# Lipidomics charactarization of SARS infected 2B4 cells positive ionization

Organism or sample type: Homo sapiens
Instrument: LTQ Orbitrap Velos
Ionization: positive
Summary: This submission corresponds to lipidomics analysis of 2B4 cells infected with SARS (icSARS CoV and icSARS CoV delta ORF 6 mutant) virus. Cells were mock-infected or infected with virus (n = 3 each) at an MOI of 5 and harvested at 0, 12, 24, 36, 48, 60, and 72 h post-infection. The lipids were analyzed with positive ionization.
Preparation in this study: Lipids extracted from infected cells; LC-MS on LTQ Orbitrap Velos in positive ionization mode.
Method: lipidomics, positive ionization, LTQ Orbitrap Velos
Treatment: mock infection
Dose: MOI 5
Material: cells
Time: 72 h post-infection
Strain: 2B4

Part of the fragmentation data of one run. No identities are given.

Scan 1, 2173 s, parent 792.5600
| m/z | rel. int. |
|---|---|
| 607.5745 | 100 |
| 184.0141 | 26 |
| 606.5992 | 16 |
| 651.6332 | 16 |
| 605.5715 | 14 |
| 774.6246 | 7 |
| 623.5126 | 5 |

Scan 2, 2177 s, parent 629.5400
| m/z | rel. int. |
|---|---|
| 341.2649 | 100 |
| 342.2674 | 45 |
| 345.2426 | 26 |
| 343.2574 | 23 |
| 573.3489 | 10 |
| 271.1767 | 8 |
| 611.4185 | 6 |
| 289.1794 | 6 |
| 555.4595 | 6 |
| 267.2122 | 5 |
| 203.1001 | 3 |

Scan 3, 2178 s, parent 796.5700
| m/z | rel. int. |
|---|---|
| 184.0250 | 100 |
| 185.0117 | 24 |
| 459.2215 | 13 |
| 655.5943 | 10 |
| 778.5339 | 9 |
| 186.0275 | 7 |
| 611.5226 | 5 |
| 779.6270 | 5 |
| 436.2586 | 4 |
| 737.4554 | 3 |
| 523.4831 | 3 |

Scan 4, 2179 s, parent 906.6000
| m/z | rel. int. |
|---|---|
| 888.6646 | 100 |
| 646.6071 | 86 |
| 906.5975 | 55 |
| 645.5607 | 27 |
| 607.5862 | 25 |
| 889.5202 | 24 |
| 847.7655 | 22 |
| 283.0297 | 21 |
| 624.5331 | 15 |
| 808.6056 | 15 |
| 864.5328 | 14 |
| 606.5992 | 14 |
| 287.0128 | 12 |
| 184.0502 | 11 |

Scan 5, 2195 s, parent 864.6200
| m/z | rel. int. |
|---|---|
| 846.6489 | 100 |
| 522.5449 | 19 |
| 521.5134 | 14 |
| 540.5202 | 13 |
| 679.6702 | 9 |
| 520.6038 | 7 |
| 539.6428 | 4 |
| 702.6511 | 3 |

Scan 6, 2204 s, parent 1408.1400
| m/z | rel. int. |
|---|---|
| 704.5985 | 100 |
| 887.6536 | 66 |
| 703.5807 | 57 |
| 888.6577 | 55 |
| 705.5814 | 55 |
| 886.6179 | 27 |
| 718.6945 | 5 |
| 719.6755 | 4 |

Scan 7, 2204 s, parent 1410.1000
| m/z | rel. int. |
|---|---|
| 890.6132 | 100 |
| 889.6449 | 76 |
| 706.5562 | 68 |
| 707.5582 | 63 |
| 704.5884 | 61 |
| 703.5917 | 52 |
| 889.0035 | 9 |
| 720.5936 | 8 |
| 721.5603 | 7 |
| 705.5933 | 7 |
| 887.6475 | 4 |
| 717.5836 | 3 |
| 718.6705 | 3 |

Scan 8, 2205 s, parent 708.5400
| m/z | rel. int. |
|---|---|
| 184.0234 | 100 |
| 185.0117 | 31 |
| 186.0113 | 14 |

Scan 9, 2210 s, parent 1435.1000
| m/z | rel. int. |
|---|---|
| 915.6646 | 100 |
| 732.5799 | 74 |
| 703.5977 | 60 |
| 914.7178 | 10 |
| 731.5740 | 10 |
| 746.5867 | 8 |
| 704.6093 | 8 |
| 705.6863 | 5 |
| 730.5807 | 5 |
| 913.6301 | 4 |
| 717.6718 | 4 |

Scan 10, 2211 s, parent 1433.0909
| m/z | rel. int. |
|---|---|
| 913.6226 | 100 |
| 730.5546 | 81 |
| 703.5969 | 60 |
| 744.6390 | 10 |
| 717.6763 | 3 |

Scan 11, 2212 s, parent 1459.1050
| m/z | rel. int. |
|---|---|
| 939.6163 | 100 |
| 756.5552 | 77 |
| 703.5826 | 63 |
| 770.6549 | 8 |
| 717.6135 | 4 |
| 859.6808 | 4 |

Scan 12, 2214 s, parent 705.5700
| m/z | rel. int. |
|---|---|
| 184.0234 | 100 |
| 185.0190 | 35 |
| 687.5845 | 20 |
| 186.0221 | 15 |

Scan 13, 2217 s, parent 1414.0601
| m/z | rel. int. |
|---|---|
| 707.5618 | 100 |
| 706.5751 | 62 |
| 708.5610 | 58 |
| 721.5729 | 14 |
| 720.5667 | 9 |
| 722.5992 | 8 |
| 890.6155 | 6 |
| 891.6434 | 6 |
| 1355.0178 | 5 |
| 709.5302 | 3 |

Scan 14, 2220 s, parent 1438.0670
| m/z | rel. int. |
|---|---|
| 732.5707 | 100 |
| 706.5641 | 88 |
| 746.5797 | 13 |
| 720.5841 | 12 |
| 917.6691 | 10 |
| 915.6191 | 8 |
| 733.5623 | 7 |
| 734.5566 | 7 |
| 705.6158 | 5 |
| 918.6140 | 5 |
| 1379.0415 | 5 |
| 889.6616 | 5 |
| 916.6550 | 5 |
| 704.5914 | 5 |

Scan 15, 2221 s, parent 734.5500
| m/z | rel. int. |
|---|---|
| 183.9762 | 100 |
| 184.9697 | 27 |
| 185.9684 | 10 |

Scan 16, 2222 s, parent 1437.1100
| m/z | rel. int. |
|---|---|
| 916.6669 | 100 |
| 917.6730 | 85 |
| 733.5997 | 83 |
| 734.5835 | 52 |
| 704.6111 | 48 |
| 915.6578 | 46 |
| 732.5851 | 40 |
| 703.5933 | 38 |
| 705.6317 | 28 |
| 706.6636 | 13 |
| 731.6981 | 11 |
| 730.5205 | 11 |
| 747.6370 | 10 |
| 707.6376 | 7 |

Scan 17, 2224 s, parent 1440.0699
| m/z | rel. int. |
|---|---|
| 733.5682 | 100 |
| 707.5552 | 94 |
| 734.5691 | 70 |
| 706.5618 | 59 |
| 732.5735 | 54 |
| 708.5439 | 49 |
| 721.5386 | 14 |
| 747.5840 | 13 |
| 1381.0248 | 11 |
| 722.5349 | 9 |
| 748.5968 | 9 |
| 746.6393 | 8 |
| 720.5771 | 7 |
| 890.5956 | 6 |

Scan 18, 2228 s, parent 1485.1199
| m/z | rel. int. |
|---|---|
| 965.6479 | 100 |
| 782.6011 | 88 |
| 703.5808 | 50 |
| 796.6724 | 10 |
| 781.6451 | 9 |
| 964.7025 | 9 |
| 704.7137 | 5 |
| 717.6218 | 4 |
| 780.6488 | 4 |
| 705.5392 | 3 |

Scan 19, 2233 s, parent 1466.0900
| m/z | rel. int. |
|---|---|
| 733.5745 | 100 |
| 732.5821 | 62 |
| 734.5668 | 61 |
| 747.5717 | 16 |
| 748.5886 | 9 |
| 746.5728 | 9 |
| 1407.0801 | 6 |
| 916.6488 | 6 |
| 706.5397 | 5 |
| 760.5854 | 5 |
| 917.7406 | 5 |

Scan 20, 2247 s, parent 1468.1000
| m/z | rel. int. |
|---|---|
| 734.6205 | 100 |
| 735.6043 | 70 |
| 733.6003 | 67 |
| 948.6895 | 29 |
| 765.5909 | 25 |
| 736.6057 | 24 |
| 732.6072 | 22 |
| 764.5870 | 21 |
| 947.7108 | 21 |
| 704.6134 | 17 |
| 703.6312 | 17 |
| 748.6206 | 13 |
| 749.6437 | 9 |
| 747.5966 | 8 |

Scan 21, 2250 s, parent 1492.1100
| m/z | rel. int. |
|---|---|
| 759.6083 | 100 |
| 733.5952 | 98 |
| 760.6392 | 82 |
| 732.5897 | 80 |
| 734.5975 | 72 |
| 758.6202 | 56 |
| 747.5969 | 15 |
| 774.5964 | 13 |
| 773.6852 | 13 |
| 1433.2993 | 13 |
| 746.6089 | 12 |
| 748.6875 | 10 |
| 772.7070 | 8 |
| 943.7048 | 6 |

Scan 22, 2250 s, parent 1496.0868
| m/z | rel. int. |
|---|---|
| 764.5843 | 100 |
| 732.5845 | 84 |
| 778.6153 | 15 |
| 746.5946 | 12 |
| 915.6919 | 7 |
| 790.5976 | 6 |
| 1437.1411 | 5 |
| 947.6770 | 4 |
| 706.6163 | 4 |

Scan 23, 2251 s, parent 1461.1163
| m/z | rel. int. |
|---|---|
| 941.6296 | 100 |
| 758.5637 | 71 |
| 703.5681 | 55 |
| 772.6345 | 7 |
| 729.6330 | 6 |
| 728.4854 | 4 |
| 717.6604 | 4 |
| 755.5833 | 4 |
| 754.6525 | 3 |
| 915.6260 | 3 |

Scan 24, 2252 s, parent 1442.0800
| m/z | rel. int. |
|---|---|
| 734.5862 | 100 |
| 735.5676 | 88 |
| 708.5737 | 86 |
| 707.5663 | 77 |
| 733.6005 | 74 |
| 709.6394 | 65 |
| 706.6109 | 30 |
| 732.5509 | 24 |
| 736.5709 | 22 |
| 710.5499 | 22 |
| 748.6820 | 20 |
| 1383.0430 | 13 |
| 749.6169 | 11 |
| 721.6692 | 11 |

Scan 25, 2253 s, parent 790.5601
| m/z | rel. int. |
|---|---|
| 605.5555 | 100 |
| 184.0021 | 32 |
| 649.5598 | 10 |

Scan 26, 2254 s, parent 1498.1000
| m/z | rel. int. |
|---|---|
| 766.5944 | 100 |
| 765.5927 | 99 |
| 733.5743 | 78 |
| 732.5702 | 70 |
| 764.6028 | 48 |
| 734.5756 | 39 |
| 747.5835 | 13 |
| 792.7148 | 12 |
| 779.6508 | 10 |
| 780.5867 | 10 |
| 1439.0874 | 10 |
| 746.6119 | 10 |
| 748.6227 | 8 |
| 916.6948 | 6 |

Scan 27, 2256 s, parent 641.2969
| m/z | rel. int. |
|---|---|
| 624.1903 | 100 |
| 267.2045 | 63 |
| 584.3221 | 27 |
| 339.9656 | 20 |
| 585.3589 | 15 |
| 583.3540 | 4 |
| 622.9099 | 3 |
| 624.8513 | 3 |
| 249.2020 | 3 |

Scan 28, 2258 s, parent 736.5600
| m/z | rel. int. |
|---|---|
| 183.9948 | 100 |
| 185.9976 | 53 |
| 184.9964 | 49 |
| 186.9977 | 13 |
| 595.5046 | 8 |
| 718.4999 | 3 |
| 188.0739 | 3 |

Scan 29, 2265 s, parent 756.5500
| m/z | rel. int. |
|---|---|
| 183.9996 | 100 |
| 697.4769 | 95 |
| 696.4839 | 65 |
| 573.4766 | 14 |
| 572.4883 | 11 |
| 695.5558 | 6 |
| 571.5433 | 3 |

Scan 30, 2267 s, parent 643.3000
| m/z | rel. int. |
|---|---|
| 626.2797 | 100 |
| 267.2163 | 36 |
| 625.6609 | 19 |
| 269.2191 | 18 |
| 341.9575 | 11 |
| 268.2346 | 11 |
| 340.0040 | 6 |
| 341.0016 | 4 |

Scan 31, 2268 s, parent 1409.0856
| m/z | rel. int. |
|---|---|
| 889.6024 | 100 |
| 706.5849 | 73 |
| 703.6006 | 62 |
| 720.5917 | 7 |
| 717.6191 | 4 |

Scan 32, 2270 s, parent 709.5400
| m/z | rel. int. |
|---|---|
| 184.0083 | 100 |
| 185.0051 | 45 |
| 185.9980 | 33 |
| 186.9828 | 6 |
| 625.4819 | 5 |

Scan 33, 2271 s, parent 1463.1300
| m/z | rel. int. |
|---|---|
| 942.7145 | 100 |
| 943.6548 | 87 |
| 759.6942 | 65 |
| 760.6609 | 60 |
| 941.7832 | 47 |
| 704.5879 | 44 |
| 758.6111 | 34 |
| 705.6693 | 27 |
| 730.5287 | 26 |
| 731.6715 | 20 |
| 773.5827 | 18 |
| 703.4213 | 17 |
| 718.6937 | 11 |
| 732.6165 | 11 |

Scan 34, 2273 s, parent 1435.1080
| m/z | rel. int. |
|---|---|
| 915.6315 | 100 |
| 732.5802 | 77 |
| 703.6008 | 59 |
| 746.5776 | 9 |
| 916.4143 | 4 |
| 717.6519 | 3 |

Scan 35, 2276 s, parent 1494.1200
| m/z | rel. int. |
|---|---|
| 760.5997 | 100 |
| 734.6161 | 85 |
| 761.6072 | 82 |
| 733.6208 | 71 |
| 759.5999 | 65 |
| 735.5973 | 54 |
| 762.6240 | 34 |
| 732.5951 | 31 |
| 736.5940 | 21 |
| 758.6036 | 20 |
| 1435.1222 | 16 |
| 748.6649 | 15 |
| 774.7134 | 11 |
| 747.6213 | 11 |

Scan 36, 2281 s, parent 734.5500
| m/z | rel. int. |
|---|---|
| 184.0253 | 100 |
| 185.0211 | 30 |
| 186.0103 | 12 |

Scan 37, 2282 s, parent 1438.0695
| m/z | rel. int. |
|---|---|
| 732.5632 | 100 |
| 706.5559 | 97 |
| 746.5825 | 13 |
| 720.5833 | 13 |
| 915.6777 | 8 |
| 889.6661 | 6 |
| 1379.1206 | 6 |
| 733.5497 | 4 |
| 917.7177 | 3 |

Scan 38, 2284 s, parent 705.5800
| m/z | rel. int. |
|---|---|
| 184.0020 | 100 |
| 185.0058 | 28 |
| 687.6631 | 17 |
| 186.0895 | 11 |

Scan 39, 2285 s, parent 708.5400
| m/z | rel. int. |
|---|---|
| 184.0070 | 100 |
| 184.9868 | 30 |
| 186.0035 | 13 |

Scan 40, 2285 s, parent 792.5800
| m/z | rel. int. |
|---|---|
| 183.9990 | 100 |
| 607.5659 | 26 |
| 651.5472 | 11 |
| 184.9457 | 7 |
| 606.5760 | 5 |
| 605.5693 | 4 |

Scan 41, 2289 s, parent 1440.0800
| m/z | rel. int. |
|---|---|
| 733.5981 | 100 |
| 707.5764 | 85 |
| 732.5819 | 57 |
| 734.5875 | 57 |
| 706.5740 | 55 |
| 708.5651 | 51 |
| 747.6071 | 15 |
| 721.5831 | 15 |
| 1381.1736 | 9 |
| 748.6780 | 9 |
| 746.5813 | 8 |
| 722.5693 | 8 |
| 720.6033 | 7 |
| 916.6333 | 6 |

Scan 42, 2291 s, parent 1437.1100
| m/z | rel. int. |
|---|---|
| 733.5627 | 100 |
| 917.6531 | 84 |
| 916.6227 | 70 |
| 704.6458 | 64 |
| 734.6437 | 52 |
| 732.5600 | 51 |
| 705.5753 | 36 |
| 703.5898 | 30 |
| 915.5909 | 29 |
| 678.6392 | 13 |
| 748.7864 | 11 |
| 759.6478 | 11 |
| 746.6620 | 9 |
| 1378.0638 | 8 |

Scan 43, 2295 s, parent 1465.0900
| m/z | rel. int. |
|---|---|
| 732.5759 | 100 |
| 733.5768 | 96 |
| 747.5929 | 17 |
| 746.5768 | 15 |
| 916.6862 | 8 |
| 759.7104 | 7 |
| 1406.0604 | 6 |
| 706.6337 | 6 |
| 915.6359 | 6 |
| 758.6721 | 6 |
| 707.6651 | 4 |

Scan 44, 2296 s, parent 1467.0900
| m/z | rel. int. |
|---|---|
| 734.5739 | 100 |
| 733.5709 | 99 |
| 732.5476 | 43 |
| 735.5944 | 41 |
| 747.5688 | 15 |
| 748.6667 | 13 |
| 1408.1335 | 7 |
| 917.6476 | 7 |
| 749.6055 | 7 |
| 746.6172 | 7 |
| 760.5880 | 6 |
| 707.6022 | 6 |
| 759.6102 | 5 |
| 708.6412 | 5 |

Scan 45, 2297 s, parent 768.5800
| m/z | rel. int. |
|---|---|
| 183.9973 | 100 |
| 184.9914 | 24 |
| 627.5593 | 19 |
| 185.9912 | 9 |

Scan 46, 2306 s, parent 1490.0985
| m/z | rel. int. |
|---|---|
| 758.6025 | 100 |
| 732.5882 | 92 |
| 746.6053 | 14 |
| 772.6300 | 13 |
| 915.7074 | 5 |
| 1431.0964 | 5 |
| 941.6953 | 5 |

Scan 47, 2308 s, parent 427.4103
| m/z | rel. int. |
|---|---|
| 335.3198 | 100 |
| 353.3478 | 65 |
| 409.3554 | 61 |
| 125.0872 | 56 |
| 111.0934 | 55 |
| 97.0743 | 50 |
| 139.0886 | 40 |
| 153.1031 | 32 |
| 209.1717 | 32 |
| 167.1364 | 31 |
| 195.1967 | 30 |
| 251.2501 | 29 |
| 181.1096 | 28 |
| 237.1681 | 26 |

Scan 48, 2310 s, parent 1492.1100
| m/z | rel. int. |
|---|---|
| 759.6232 | 100 |
| 733.5903 | 89 |
| 760.6069 | 59 |
| 758.6260 | 57 |
| 732.5734 | 54 |
| 734.5870 | 47 |
| 773.6418 | 14 |
| 1433.1107 | 13 |
| 747.6744 | 11 |
| 748.6321 | 10 |
| 746.6879 | 9 |
| 772.8059 | 8 |
| 774.6198 | 8 |
| 942.7311 | 5 |

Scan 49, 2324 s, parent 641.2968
| m/z | rel. int. |
|---|---|
| 624.2157 | 100 |
| 267.2418 | 63 |
| 339.9657 | 18 |
| 249.2383 | 3 |

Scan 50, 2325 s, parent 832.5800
| m/z | rel. int. |
|---|---|
| 183.9890 | 100 |
| 772.5354 | 95 |
| 773.5134 | 45 |
| 648.5372 | 13 |
| 771.6340 | 10 |
| 647.5919 | 8 |
| 649.6058 | 6 |
| 774.2240 | 4 |

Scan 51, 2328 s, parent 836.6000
| m/z | rel. int. |
|---|---|
| 184.0380 | 100 |
| 651.5556 | 28 |
| 184.9994 | 22 |
| 186.0408 | 5 |

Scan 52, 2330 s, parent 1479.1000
| m/z | rel. int. |
|---|---|
| 759.5867 | 100 |
| 758.5684 | 92 |
| 720.5519 | 90 |
| 721.6071 | 79 |
| 747.6877 | 19 |
| 732.6702 | 17 |
| 773.6676 | 16 |
| 746.6901 | 16 |
| 734.6589 | 13 |
| 733.5644 | 13 |
| 1420.0588 | 12 |
| 772.6675 | 11 |
| 735.7272 | 10 |
| 942.7258 | 6 |

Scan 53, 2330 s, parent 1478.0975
| m/z | rel. int. |
|---|---|
| 758.6043 | 100 |
| 720.5845 | 81 |
| 746.5952 | 22 |
| 732.5850 | 17 |
| 772.6135 | 14 |
| 734.5811 | 13 |
| 1419.0444 | 7 |
| 941.7247 | 6 |
| 903.7805 | 4 |
| 759.5927 | 3 |

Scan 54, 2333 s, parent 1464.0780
| m/z | rel. int. |
|---|---|
| 732.5660 | 100 |
| 758.5883 | 61 |
| 706.5846 | 45 |
| 942.6437 | 35 |
| 759.6003 | 31 |
| 941.6405 | 23 |
| 705.6198 | 20 |
| 746.6826 | 15 |
| 1405.1066 | 7 |
| 772.5942 | 6 |
| 915.6295 | 5 |
| 720.6119 | 5 |
| 773.6392 | 3 |

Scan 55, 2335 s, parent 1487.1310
| m/z | rel. int. |
|---|---|
| 782.6002 | 100 |
| 965.6428 | 99 |
| 705.6113 | 61 |
| 967.6487 | 14 |
| 784.6028 | 10 |
| 796.6144 | 10 |
| 703.5844 | 8 |
| 783.5960 | 8 |
| 966.6527 | 5 |
| 781.9069 | 5 |
| 704.5918 | 5 |
| 719.6439 | 4 |
| 729.6439 | 4 |

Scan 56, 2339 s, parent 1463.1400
| m/z | rel. int. |
|---|---|
| 758.5861 | 100 |
| 941.6494 | 95 |
| 705.6248 | 60 |
| 772.5952 | 10 |
| 759.6166 | 5 |
| 704.7745 | 4 |
| 942.6580 | 4 |
| 719.6133 | 3 |

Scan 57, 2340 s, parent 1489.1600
| m/z | rel. int. |
|---|---|
| 967.6692 | 100 |
| 784.5777 | 100 |
| 705.5856 | 53 |
| 783.5882 | 21 |
| 782.6490 | 18 |
| 966.6539 | 16 |
| 706.5475 | 14 |
| 707.7496 | 11 |
| 798.6400 | 11 |
| 785.6304 | 8 |
| 730.6449 | 6 |
| 759.5477 | 5 |
| 908.6455 | 5 |
| 968.6512 | 4 |

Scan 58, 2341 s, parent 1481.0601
| m/z | rel. int. |
|---|---|
| 760.6994 | 100 |
| 759.6640 | 85 |
| 721.6241 | 71 |
| 758.7126 | 52 |
| 722.5723 | 50 |
| 761.7040 | 47 |
| 720.6459 | 35 |
| 723.6453 | 25 |
| 1422.2842 | 22 |
| 733.8015 | 22 |
| 774.7859 | 21 |
| 735.6884 | 14 |
| 734.6680 | 13 |
| 747.7300 | 13 |

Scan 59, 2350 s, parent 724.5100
| m/z | rel. int. |
|---|---|
| 365.2532 | 100 |
| 364.2592 | 68 |
| 366.2495 | 56 |
| 706.5392 | 34 |
| 360.2626 | 30 |
| 361.2540 | 22 |
| 359.2590 | 17 |
| 583.5414 | 6 |
| 668.4101 | 6 |

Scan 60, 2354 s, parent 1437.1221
| m/z | rel. int. |
|---|---|
| 915.6315 | 100 |
| 732.5723 | 96 |
| 705.6136 | 69 |
| 746.6561 | 7 |
| 733.6365 | 6 |
| 719.7017 | 4 |

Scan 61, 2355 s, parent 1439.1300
| m/z | rel. int. |
|---|---|
| 733.5888 | 100 |
| 916.6678 | 76 |
| 706.6066 | 72 |
| 732.5947 | 71 |
| 917.6356 | 54 |
| 707.6545 | 51 |
| 734.5754 | 48 |
| 705.6432 | 35 |
| 915.6628 | 29 |
| 747.6606 | 9 |
| 746.6511 | 8 |
| 721.6618 | 6 |
| 720.5745 | 6 |
| 1380.1096 | 6 |

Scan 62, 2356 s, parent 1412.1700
| m/z | rel. int. |
|---|---|
| 706.6185 | 100 |
| 707.6151 | 54 |
| 705.6309 | 50 |
| 889.7020 | 48 |
| 890.6893 | 47 |
| 888.7911 | 15 |
| 720.6241 | 6 |

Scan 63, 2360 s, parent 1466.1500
| m/z | rel. int. |
|---|---|
| 759.6266 | 100 |
| 760.6054 | 89 |
| 943.6923 | 76 |
| 707.6089 | 70 |
| 706.6381 | 56 |
| 944.6505 | 50 |
| 733.5731 | 48 |
| 942.6960 | 48 |
| 758.5834 | 39 |
| 761.6642 | 34 |
| 734.6060 | 31 |
| 732.5826 | 24 |
| 708.6023 | 22 |
| 705.6216 | 21 |

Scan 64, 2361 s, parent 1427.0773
| m/z | rel. int. |
|---|---|
| 721.6134 | 100 |
| 706.7159 | 74 |
| 720.5492 | 69 |
| 905.6566 | 65 |
| 707.6447 | 58 |
| 904.7510 | 56 |
| 722.5935 | 48 |
| 705.5880 | 37 |
| 903.7408 | 34 |
| 735.6479 | 11 |
| 734.6672 | 9 |
| 889.7164 | 6 |
| 736.6945 | 6 |
| 807.7743 | 5 |

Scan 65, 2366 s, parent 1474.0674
| m/z | rel. int. |
|---|---|
| 758.5906 | 100 |
| 716.5664 | 97 |
| 784.5670 | 54 |
| 768.5968 | 42 |
| 742.6431 | 36 |
| 690.6025 | 35 |
| 769.6813 | 27 |
| 772.7012 | 24 |
| 767.6717 | 23 |
| 951.7625 | 22 |
| 952.8246 | 18 |
| 732.5207 | 16 |
| 715.5972 | 16 |
| 714.5490 | 16 |

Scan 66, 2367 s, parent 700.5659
| m/z | rel. int. |
|---|---|
| 682.5953 | 100 |
| 520.5232 | 20 |
| 538.6162 | 16 |
| 641.4494 | 7 |
| 603.5781 | 7 |
| 683.6973 | 4 |
| 559.5596 | 4 |
| 364.3612 | 4 |
| 184.0992 | 4 |

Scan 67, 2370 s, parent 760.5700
| m/z | rel. int. |
|---|---|
| 184.0417 | 100 |
| 185.0317 | 29 |
| 186.0349 | 10 |

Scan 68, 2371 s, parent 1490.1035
| m/z | rel. int. |
|---|---|
| 759.6061 | 100 |
| 758.5672 | 99 |
| 732.5808 | 92 |
| 733.5848 | 92 |
| 785.6146 | 51 |
| 784.5952 | 32 |
| 706.7448 | 31 |
| 968.6824 | 29 |
| 786.7075 | 27 |
| 969.6514 | 24 |
| 707.6127 | 19 |
| 746.6813 | 15 |
| 773.6102 | 14 |
| 747.6548 | 13 |

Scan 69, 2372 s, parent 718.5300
| m/z | rel. int. |
|---|---|
| 577.5227 | 100 |
| 184.0214 | 22 |
| 576.5539 | 13 |
| 575.5392 | 9 |
| 556.5522 | 7 |
| 578.2277 | 4 |

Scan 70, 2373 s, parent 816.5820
| m/z | rel. int. |
|---|---|
| 184.0208 | 100 |
| 631.6081 | 24 |
| 550.3728 | 16 |
| 675.5246 | 13 |
| 506.3297 | 4 |

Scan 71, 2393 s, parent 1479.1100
| m/z | rel. int. |
|---|---|
| 759.6017 | 100 |
| 720.5696 | 97 |
| 758.5791 | 92 |
| 721.5703 | 82 |
| 747.5895 | 52 |
| 746.5813 | 49 |
| 732.5289 | 41 |
| 733.5695 | 38 |
| 773.6144 | 17 |
| 772.5548 | 14 |
| 1420.0778 | 14 |
| 735.6711 | 13 |
| 734.6644 | 13 |
| 760.6747 | 7 |

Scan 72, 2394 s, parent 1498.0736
| m/z | rel. int. |
|---|---|
| 808.6345 | 100 |
| 766.6552 | 97 |
| 690.5786 | 80 |
| 792.6887 | 58 |
| 791.5631 | 58 |
| 732.5864 | 49 |
| 706.6443 | 40 |
| 707.5980 | 34 |
| 758.6024 | 34 |
| 740.5755 | 32 |
| 1439.1093 | 29 |
| 790.5771 | 28 |
| 782.7054 | 22 |
| 716.7011 | 21 |

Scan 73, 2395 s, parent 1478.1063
| m/z | rel. int. |
|---|---|
| 758.6177 | 100 |
| 720.5877 | 91 |
| 746.6128 | 54 |
| 732.5862 | 44 |
| 772.6405 | 15 |
| 734.6121 | 13 |
| 760.6792 | 8 |
| 1419.0884 | 8 |
| 941.7683 | 6 |
| 903.6766 | 4 |

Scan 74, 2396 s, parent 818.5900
| m/z | rel. int. |
|---|---|
| 184.0170 | 100 |
| 185.0104 | 17 |
| 551.3581 | 10 |
| 633.6210 | 6 |
| 550.3527 | 5 |
| 552.3489 | 4 |
| 186.0063 | 4 |

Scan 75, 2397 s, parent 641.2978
| m/z | rel. int. |
|---|---|
| 624.2084 | 100 |
| 267.2287 | 59 |
| 585.4166 | 26 |
| 339.9771 | 19 |
| 622.9427 | 6 |
| 584.4733 | 5 |

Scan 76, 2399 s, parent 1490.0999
| m/z | rel. int. |
|---|---|
| 758.5975 | 100 |
| 732.5769 | 99 |
| 784.6873 | 19 |
| 772.6581 | 15 |
| 746.6772 | 14 |
| 706.6348 | 12 |
| 1431.0887 | 7 |
| 785.6949 | 6 |
| 941.8043 | 6 |
| 915.6765 | 5 |
| 968.7533 | 4 |
| 967.7699 | 4 |
| 705.6895 | 3 |

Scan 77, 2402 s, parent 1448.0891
| m/z | rel. int. |
|---|---|
| 758.5966 | 100 |
| 690.5575 | 73 |
| 772.6461 | 15 |
| 704.6685 | 11 |
| 941.6848 | 8 |
| 716.6259 | 7 |
| 732.6541 | 7 |
| 1389.0770 | 5 |

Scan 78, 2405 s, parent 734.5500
| m/z | rel. int. |
|---|---|
| 184.0242 | 100 |
| 184.9997 | 29 |
| 185.9941 | 11 |

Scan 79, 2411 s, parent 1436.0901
| m/z | rel. int. |
|---|---|
| 746.5817 | 100 |
| 690.5510 | 87 |
| 760.5972 | 17 |
| 704.5673 | 13 |
| 929.6326 | 10 |
| 716.5721 | 8 |
| 720.5482 | 7 |
| 1377.1040 | 6 |
| 873.6869 | 5 |
| 732.6285 | 3 |

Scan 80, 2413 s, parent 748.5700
| m/z | rel. int. |
|---|---|
| 184.0164 | 100 |
| 185.0009 | 30 |
| 390.2598 | 23 |
| 186.0151 | 12 |
| 359.2371 | 6 |
| 730.5408 | 6 |
| 364.2592 | 4 |
| 388.2541 | 3 |

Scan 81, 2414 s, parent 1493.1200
| m/z | rel. int. |
|---|---|
| 747.6136 | 100 |
| 746.6107 | 99 |
| 761.6262 | 20 |
| 760.6011 | 17 |
| 1434.0873 | 7 |
| 930.6907 | 6 |
| 759.7075 | 5 |
| 929.6727 | 5 |
| 773.6583 | 4 |
| 772.6977 | 4 |
| 734.6529 | 4 |
| 758.6370 | 3 |
| 733.5929 | 3 |
| 720.6509 | 3 |

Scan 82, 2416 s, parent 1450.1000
| m/z | rel. int. |
|---|---|
| 759.5923 | 100 |
| 691.5668 | 87 |
| 760.6057 | 73 |
| 692.5599 | 70 |
| 758.6071 | 69 |
| 690.5615 | 64 |
| 704.5880 | 43 |
| 746.6408 | 43 |
| 930.6661 | 27 |
| 929.8446 | 23 |
| 747.6245 | 21 |
| 773.6842 | 18 |
| 718.5803 | 18 |
| 732.5779 | 17 |

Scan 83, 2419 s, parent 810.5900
| m/z | rel. int. |
|---|---|
| 184.0427 | 100 |
| 185.0042 | 12 |

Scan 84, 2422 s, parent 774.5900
| m/z | rel. int. |
|---|---|
| 183.9908 | 100 |
| 184.9792 | 28 |
| 388.2300 | 12 |
| 414.2520 | 11 |
| 185.9869 | 9 |
| 756.5209 | 6 |
| 390.2370 | 5 |
| 387.2236 | 5 |
| 633.5078 | 4 |
| 416.2408 | 3 |

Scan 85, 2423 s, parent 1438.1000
| m/z | rel. int. |
|---|---|
| 747.6299 | 100 |
| 691.5833 | 85 |
| 746.6171 | 83 |
| 692.5762 | 73 |
| 690.6074 | 56 |
| 748.6056 | 55 |
| 732.5779 | 33 |
| 706.5909 | 32 |
| 705.6330 | 17 |
| 760.6947 | 15 |
| 1379.1199 | 14 |
| 761.7288 | 13 |
| 720.5950 | 13 |
| 718.6151 | 9 |

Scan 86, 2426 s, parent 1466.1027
| m/z | rel. int. |
|---|---|
| 746.5988 | 100 |
| 720.5830 | 87 |
| 760.6069 | 19 |
| 734.5830 | 16 |
| 1407.1514 | 6 |
| 733.5936 | 6 |
| 929.6710 | 6 |
| 732.5619 | 5 |
| 903.6239 | 5 |
| 719.8733 | 5 |
| 747.5677 | 5 |
| 759.5920 | 4 |

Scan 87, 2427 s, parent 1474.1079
| m/z | rel. int. |
|---|---|
| 784.5947 | 100 |
| 690.5503 | 73 |
| 758.6068 | 33 |
| 716.5817 | 31 |
| 798.5964 | 15 |
| 704.5824 | 11 |
| 967.6760 | 9 |
| 1415.0884 | 7 |
| 772.5771 | 5 |
| 785.2947 | 5 |
| 730.6047 | 4 |
| 873.6140 | 4 |
| 783.6740 | 4 |
| 691.5757 | 3 |

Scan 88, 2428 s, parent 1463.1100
| m/z | rel. int. |
|---|---|
| 746.6122 | 100 |
| 717.6179 | 90 |
| 747.6244 | 79 |
| 716.6144 | 77 |
| 773.6469 | 52 |
| 772.6484 | 39 |
| 690.5677 | 35 |
| 691.5943 | 32 |
| 705.6537 | 18 |
| 730.6609 | 15 |
| 758.6293 | 14 |
| 929.6949 | 14 |
| 760.6269 | 14 |
| 941.6851 | 14 |

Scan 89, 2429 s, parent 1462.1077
| m/z | rel. int. |
|---|---|
| 746.6349 | 100 |
| 716.6097 | 98 |
| 772.6500 | 56 |
| 690.6011 | 39 |
| 760.7353 | 17 |
| 730.6239 | 17 |
| 929.6760 | 10 |
| 1403.1375 | 10 |
| 704.6166 | 10 |
| 786.6179 | 8 |
| 899.7925 | 5 |
| 955.7064 | 5 |
| 758.6197 | 4 |
| 742.6813 | 4 |

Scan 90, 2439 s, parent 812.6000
| m/z | rel. int. |
|---|---|
| 183.9977 | 100 |
| 627.5544 | 38 |
| 184.9705 | 21 |
| 753.4974 | 20 |
| 185.9940 | 7 |
| 671.5319 | 6 |
| 769.5547 | 5 |

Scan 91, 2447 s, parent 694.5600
| m/z | rel. int. |
|---|---|
| 184.0085 | 100 |
| 185.0087 | 33 |
| 186.0132 | 14 |
| 638.4379 | 14 |
